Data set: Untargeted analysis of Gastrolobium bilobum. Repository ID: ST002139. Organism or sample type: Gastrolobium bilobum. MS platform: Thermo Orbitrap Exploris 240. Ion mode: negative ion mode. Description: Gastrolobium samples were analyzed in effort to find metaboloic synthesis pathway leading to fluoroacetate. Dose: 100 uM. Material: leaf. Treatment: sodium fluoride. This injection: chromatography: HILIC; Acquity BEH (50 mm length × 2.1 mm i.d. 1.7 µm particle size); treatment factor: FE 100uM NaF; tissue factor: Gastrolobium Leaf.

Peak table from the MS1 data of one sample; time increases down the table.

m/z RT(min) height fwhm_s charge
146.9386 0.58 4.0e5 27 -
191.8551 0.58 1.3e5 10 -
325.1844 0.58 1.0e5 19 -
362.8755 0.58 5.9e4 14 -
396.1512 0.59 2.6e5 3 1
132.8679 0.59 1.5e5 27 -
390.8704 0.59 9.5e4 20 -
362.9698 0.59 2.7e5 18 -
101.9338 0.59 1.5e5 18 -
318.9799 0.59 1.0e5 5 -
264.9533 0.59 9.9e4 2 -
99.9258 0.59 7.7e4 3 -
297.1531 0.59 7.5e4 6 -
214.1085 0.59 6.6e4 1 -
285.9086 0.59 5.2e4 4 -
93.0079 0.59 4.2e5 2 -
201.9575 0.59 1.8e5 2 -
185.9625 0.59 1.8e5 2 -
173.0456 0.59 1.1e5 2 -
379.1612 0.59 1.1e5 3 -
62.9854 0.59 6.1e4 3 -
190.0768 0.59 5.8e4 1 -
247.9630 0.59 3.7e5 2 -
173.9625 0.59 3.4e5 2 -
171.0663 0.59 1.9e5 5 -
118.9926 0.59 1.8e5 18 -
311.1687 0.59 1.4e5 18 -
161.0456 0.59 1.3e5 3 -
382.1619 0.59 1.2e5 3 -
80.9748 0.59 1.0e5 6 -
253.0315 0.59 9.6e4 6 -
249.9422 0.59 5.5e4 6 -
232.9313 0.60 6.7e5 23 -
247.9993 0.60 2.6e5 1 1
185.0819 0.60 2.6e5 2 -
191.0733 0.60 1.9e5 1 -
217.1081 0.60 1.6e5 2 -
190.9653 0.60 1.5e5 2 -
68.9958 0.60 1.1e5 4 -
185.8657 0.60 8.3e4 7 -
189.0768 0.60 6.2e4 3 -
319.1664 0.60 6.2e4 3 -
201.0769 0.60 6.9e4 3 -
280.1037 0.60 6.7e4 2 -
168.9893 0.60 6.2e4 4 -
187.9418 0.60 6.1e5 23 -
229.9372 0.60 3.0e5 23 -
89.0244 0.60 2.9e5 26 -
157.9676 0.60 2.4e5 2 -
404.1198 0.60 1.6e5 2 -
188.9496 0.60 1.2e5 2 -
245.9837 0.60 8.0e4 2 -
188.9419 0.60 7.6e4 7 -
171.0300 0.60 5.8e4 2 -
129.9758 0.60 1.6e5 10 -
93.0206 0.60 1.3e5 2 -
375.1662 0.60 7.6e4 3 -
192.9287 0.60 7.5e4 16 -
203.9368 0.60 6.1e4 3 -
423.1792 0.61 2.3e5 3 1
233.9366 0.61 1.2e5 12 -
212.9792 0.61 9.8e4 19 -
501.1956 0.61 1.4e5 3 -
129.0557 0.61 1.2e5 3 -
50.0224 0.61 9.2e4 3 -
392.1563 0.61 8.6e4 2 -
99.9258 0.61 7.2e4 9 -
388.0886 0.61 2.4e5 3 1
233.9295 0.61 1.9e5 13 -
346.1144 0.61 1.1e5 3 -
102.9488 0.61 7.9e4 27 -
189.9316 0.61 7.1e4 1 -
387.1298 0.61 8.1e4 2 -
368.1198 0.62 5.7e4 4 -
570.1101 0.62 5.6e4 4 -
300.1089 0.62 2.6e5 2 1
171.9469 0.62 9.9e4 5 -
377.1818 0.62 5.9e4 6 -
231.0809 0.62 1.5e5 4 -
363.1047 0.62 1.0e5 3 -
98.9392 0.62 7.1e4 20 -
296.1001 0.63 8.2e4 3 -
174.0594 0.63 2.8e5 10 -
507.1145 0.63 1.4e5 5 -
175.9812 0.63 8.1e4 10 -
499.1797 0.63 1.1e5 3 -
170.0459 0.63 7.0e4 2 -
349.8672 0.64 5.7e4 17 -
431.1923 0.64 6.0e5 4 1
215.0562 0.64 2.2e5 3 -
229.9011 0.64 7.6e4 14 -
293.1761 0.65 5.2e4 6 -
273.0229 0.65 2.0e5 3 -
278.0518 0.66 5.4e4 3 -
227.0588 0.66 5.2e4 5 -
97.0294 0.66 1.2e5 3 -
222.0255 0.66 3.6e5 2 1
244.0076 0.66 8.2e4 2 -
337.0778 0.66 6.9e4 2 -
323.0197 0.66 5.4e4 2 -
319.0672 0.67 5.7e4 2 -
174.9262 0.67 5.5e4 16 -
241.9524 0.67 5.4e4 2 -
258.9551 0.67 8.7e4 2 -
281.0626 0.67 1.7e5 5 -
241.0396 0.67 5.8e4 4 -
194.9058 0.68 9.4e4 18 -
213.0171 0.68 1.6e5 4 -
541.1029 0.68 1.1e5 6 1
341.0303 0.68 5.2e4 3 -
240.0361 0.68 6.5e5 4 -
295.1147 0.68 1.5e5 2 -
232.1191 0.68 1.4e5 2 -
177.0404 0.68 1.4e5 4 -
223.0462 0.68 1.3e5 4 -
53.0120 0.68 5.8e4 4 -
163.8974 0.68 5.4e4 11 -
291.0335 0.68 2.3e5 4 -
540.0996 0.69 4.0e5 6 -
267.1238 0.69 7.6e4 3 -
215.0142 0.69 5.5e4 4 -
115.0401 0.69 5.2e4 3 -
197.9632 0.69 1.3e5 9 -
196.0382 0.69 9.6e4 3 -
207.0703 0.69 6.0e4 3 -
206.0670 0.70 5.2e5 3 -
223.0572 0.70 4.3e5 3 -
274.0545 0.70 5.5e4 3 -
188.0928 0.70 5.4e4 2 -
214.1085 0.70 5.4e4 4 -
504.1723 0.70 5.5e4 4 -
364.1250 0.70 5.7e4 4 -
292.0900 0.71 6.7e4 4 -
184.9850 0.71 5.4e4 4 -
301.1294 0.71 5.2e4 4 -
212.0048 0.71 1.2e5 5 -
118.9242 0.71 5.4e4 13 -
134.8652 0.71 1.1e5 28 -
175.0612 0.72 4.5e5 7 -
263.0021 0.72 1.0e5 5 -
238.0203 0.72 9.5e4 7 -
296.0624 0.73 6.0e4 5 -
314.0131 0.73 8.7e4 10 -
164.8361 0.73 7.8e4 14 -
299.9192 0.73 1.0e5 17 -
167.8367 0.73 8.1e4 6 -
209.0431 0.73 1.5e5 2 -
339.8384 0.73 6.5e4 14 -
355.1037 0.73 6.2e4 3 -
181.0718 0.73 6.0e4 3 -
323.1351 0.73 5.7e4 1 -
421.1636 0.74 1.8e5 4 1
286.9864 0.74 1.6e5 2 -
195.8109 0.74 8.7e4 4 -
418.0993 0.74 7.8e4 4 -
162.8391 0.74 2.3e5 17 -
250.0568 0.74 1.4e5 2 -
389.1349 0.74 1.4e5 4 -
272.0389 0.74 7.5e4 2 -
252.0473 0.74 5.3e4 7 -
244.0045 0.74 8.1e4 3 -
225.0171 0.74 6.0e4 3 -
197.8080 0.74 1.0e5 6 -
119.9470 0.74 6.6e4 24 -
160.8420 0.75 2.4e5 15 -
213.8795 0.75 9.6e4 8 -
199.8050 0.75 6.0e4 3 -
406.1354 0.75 5.5e4 2 -
165.0226 0.75 7.2e4 6 -
169.8340 0.75 9.2e4 7 -
235.0208 0.75 9.1e4 12 -
307.0284 0.75 8.1e4 6 -
346.1142 0.75 8.0e4 3 -
512.2042 0.75 5.6e4 7 -
131.0350 0.76 3.6e5 1 -
253.0677 0.76 8.8e4 3 -
93.0079 0.76 3.8e5 1 -
258.9159 0.76 1.3e5 22 -
256.0310 0.77 1.4e5 9 -
173.0455 0.77 1.1e5 3 -
93.0079 0.77 3.4e5 1 -
180.8997 0.77 9.7e4 17 -
91.0096 0.77 8.2e4 1 -
296.1364 0.77 5.8e4 4 -
275.0709 0.78 6.6e4 2 -
128.9596 0.78 1.8e5 25 -
115.0401 0.78 1.0e5 4 -
216.0125 0.78 1.2e5 2 -
227.0591 0.78 5.6e4 6 -
230.9601 0.79 1.6e5 2 -
235.9791 0.79 9.0e4 7 -
199.0224 0.79 5.8e4 2 -
266.0894 0.79 5.4e4 2 -
99.0087 0.79 1.3e5 1 -
323.0621 0.79 9.2e4 3 -
326.9034 0.79 5.2e4 9 -
298.0369 0.79 5.8e5 8 1
301.0470 0.79 5.5e4 7 -
327.0874 0.80 1.4e5 9 -
153.8686 0.80 5.6e4 9 -
93.0078 0.80 3.6e5 1 -
250.0469 0.80 3.0e5 8 -
233.9435 0.80 8.9e4 8 -
357.0981 0.80 3.4e5 5 1
348.1020 0.80 1.1e5 3 -
188.9331 0.80 8.3e4 26 -
363.0810 0.80 6.0e4 2 -
136.8917 0.80 6.7e4 3 -
339.0668 0.81 5.3e4 4 -
231.9450 0.81 1.4e5 9 1
337.0695 0.81 1.2e5 4 -
498.0242 0.81 6.0e4 8 -
364.0887 0.81 5.3e5 4 1
387.1299 0.81 5.9e4 4 -
279.9779 0.82 5.9e4 7 -
129.9758 0.82 1.2e5 13 -
452.2140 0.83 7.3e4 1 -
57.9757 0.83 5.5e4 10 -
93.0079 0.84 3.9e5 3 -
252.0538 0.85 1.3e5 8 -
88.0040 0.85 6.9e4 11 -
287.1501 0.85 5.9e4 2 -
302.0505 0.85 5.2e4 7 -
407.1348 0.85 8.6e4 5 -
316.0553 0.85 6.7e4 10 -
198.0402 0.85 1.1e5 7 -
233.9725 0.86 5.5e5 7 1
138.0606 0.86 4.4e5 7 -
262.9754 0.86 1.2e5 6 -
173.0243 0.86 5.7e4 2 -
137.0573 0.86 5.3e5 7 -
201.0563 0.86 2.9e5 7 -
172.0304 0.86 1.0e5 7 -
300.0436 0.86 8.3e4 7 -
173.0340 0.86 6.2e4 6 -
249.0435 0.86 5.8e5 8 -
200.0529 0.86 3.8e5 7 -
345.1191 0.86 1.6e5 3 -
231.0774 0.86 5.8e5 13 -
172.0210 0.86 2.3e5 7 -
180.0527 0.86 1.9e5 7 -
171.0271 0.86 1.6e5 6 -
362.1094 0.86 6.0e4 5 -
174.0373 0.87 5.9e4 7 -
251.0502 0.87 1.6e5 8 -
320.9808 0.87 5.4e4 7 -
294.0739 0.87 7.5e4 4 -
318.9397 0.87 6.7e4 7 -
235.0584 0.88 2.1e5 3 1
93.0078 0.88 3.8e5 1 -
157.0143 0.89 2.8e5 3 1
100.0040 0.89 5.6e5 2 -
274.0190 0.89 7.2e4 2 -
68.9958 0.89 6.7e4 6 -
134.8946 0.89 1.2e5 5 -
299.0772 0.90 6.7e4 3 -
100.0040 0.90 5.6e5 2 -
72.9931 0.90 2.0e5 5 -
87.0087 0.90 6.7e4 14 -
288.9657 0.90 5.8e4 2 -
381.0676 0.90 1.4e5 3 -
299.0652 0.91 7.9e4 5 -
101.9414 0.91 5.3e4 8 -
223.0459 0.91 3.1e5 3 1
127.9244 0.91 6.8e4 4 -
177.0404 0.91 4.8e5 3 -
291.0335 0.91 1.9e5 3 -
213.0171 0.92 3.7e5 3 1
159.0299 0.92 6.4e4 3 -
137.0357 0.92 6.4e4 2 -
99.0087 0.92 5.1e5 5 -
172.0252 0.92 9.3e4 18 -
157.0506 0.92 1.1e5 4 -
150.0561 0.93 3.5e5 5 -
364.0886 0.93 5.0e5 3 1
337.0686 0.93 1.3e5 3 -
348.1018 0.93 1.1e5 4 -
423.1793 0.93 8.7e4 2 -
339.0670 0.93 5.6e4 3 -
450.1980 0.93 2.9e5 3 1
452.2141 0.93 1.0e5 3 -
433.2080 0.93 3.0e5 4 1
415.0861 0.93 5.9e4 3 -
449.2032 0.94 5.2e4 4 -
226.0125 0.94 6.9e4 2 -
111.0087 0.95 5.8e5 1 -
336.9991 0.95 6.1e4 6 -
349.0776 0.95 9.9e4 5 -
235.9977 0.95 5.9e4 10 -
183.9918 0.96 7.2e4 1 -
273.9422 0.96 6.6e4 2 -
365.1086 0.96 6.3e4 2 -
230.9678 0.96 5.5e4 1 -
173.0819 0.96 2.8e5 3 -
253.0313 0.96 1.1e5 4 -
337.0782 0.96 7.4e4 2 -
190.8424 0.96 6.1e4 2 -
191.0561 0.96 6.8e4 1 -
367.0883 0.96 5.4e4 1 -
68.0142 0.96 5.2e4 1 -
280.9157 0.96 8.9e4 1 -
345.9633 0.96 6.2e4 2 -
280.0310 0.97 1.2e5 4 -
273.9608 0.97 5.2e4 2 -
281.0992 0.97 3.6e5 3 -
353.1090 0.97 1.4e5 6 -
66.0098 0.97 1.0e5 4 -
340.9214 0.97 8.3e4 2 -
318.9322 0.97 6.3e4 1 -
390.8704 0.97 6.5e4 1 -
307.9347 0.97 1.1e5 3 -
183.9864 0.97 6.3e4 3 -
219.1067 0.98 2.9e5 3 -
303.0811 0.98 1.4e5 3 -
190.0543 0.98 5.4e4 3 -
86.0328 0.98 6.9e4 2 -
318.0286 0.98 1.8e5 3 -
414.1019 0.98 1.7e5 2 -
382.0814 0.98 1.0e5 1 -
295.0308 0.98 8.6e4 1 -
161.0455 0.98 7.3e4 3 -
100.0040 0.99 2.0e5 4 -
227.0579 0.99 1.5e5 3 -
257.9869 0.99 1.4e5 4 -
446.0392 0.99 1.3e5 2 -
113.9898 0.99 9.1e4 2 -
383.0811 0.99 7.7e4 3 -
288.9494 0.99 6.4e4 2 -
56.7494 0.99 6.3e4 2 -
393.1235 0.99 4.4e5 2 1
100.0120 0.99 3.7e5 2 -
226.9774 0.99 1.0e5 2 -
405.0066 0.99 1.0e5 2 -
334.0782 0.99 8.3e4 2 -
173.9262 0.99 3.7e5 25 -
238.0095 0.99 1.6e5 3 -
242.0001 0.99 1.0e5 2 -
231.9241 0.99 9.7e4 2 -
160.0615 0.99 9.2e4 2 -
300.0275 0.99 6.8e4 1 -
352.0885 1.00 1.6e5 3 -
337.0188 1.00 1.0e5 3 -
286.0908 1.00 1.8e5 3 -
209.9892 1.00 1.5e5 1 -
369.0075 1.00 1.0e5 1 -
517.2108 1.00 8.4e4 1 -
234.8323 1.00 8.1e4 4 -
232.0809 1.00 1.3e5 12 -
318.9319 1.00 1.1e5 1 -
227.0153 1.01 1.6e5 1 -
383.0799 1.01 1.4e5 1 -
68.0016 1.01 1.2e5 1 -
56.7494 1.01 1.0e5 1 -
308.9555 1.01 2.3e5 5 -
281.0514 1.01 1.1e5 6 -
356.0127 1.02 2.8e5 7 -
254.0377 1.02 1.5e5 3 -
331.9478 1.02 5.9e5 5 -
230.0058 1.02 2.8e5 6 -
156.9754 1.02 1.4e5 3 -
63.5043 1.02 1.2e5 4 -
56.7495 1.02 9.7e4 2 -
257.0252 1.02 4.4e5 5 -
275.9535 1.02 2.8e5 4 -
182.9701 1.02 2.8e5 5 -
197.0067 1.02 2.0e5 4 -
271.9589 1.02 1.4e5 2 -
250.0027 1.02 3.6e5 4 -
259.0071 1.02 3.3e5 6 -
80.9156 1.02 2.2e5 4 -
448.9611 1.02 1.5e5 4 -
280.0311 1.02 1.4e5 1 -
309.0464 1.03 3.5e5 5 -
163.0248 1.03 1.1e5 2 -
175.0165 1.03 1.1e5 2 -
415.0130 1.03 2.7e5 5 -
405.0938 1.03 2.5e5 4 -
291.9465 1.03 1.9e5 4 -
337.0190 1.03 1.4e5 3 -
428.0317 1.03 1.1e5 1 -
256.9705 1.03 4.3e5 5 -
78.9177 1.03 2.8e5 4 -
308.9842 1.03 2.5e5 3 -
425.0031 1.03 2.3e5 2 -
189.0041 1.03 2.1e5 3 -
325.1846 1.03 1.2e5 1 -
272.9245 1.03 3.4e5 4 -
435.9584 1.03 3.2e5 4 -
430.9869 1.03 2.7e5 5 -
132.9918 1.04 1.4e5 2 -
272.9636 1.04 3.4e5 2 -
120.0316 1.04 2.2e5 2 -
428.9492 1.04 1.7e5 2 -
224.7628 1.04 6.3e5 4 -
78.9191 1.04 5.4e5 4 -
503.1961 1.04 2.1e5 3 -
365.0603 1.04 1.7e5 3 -
311.1690 1.04 1.4e5 2 -
220.7668 1.04 3.1e5 3 -
426.9514 1.04 2.1e5 3 -
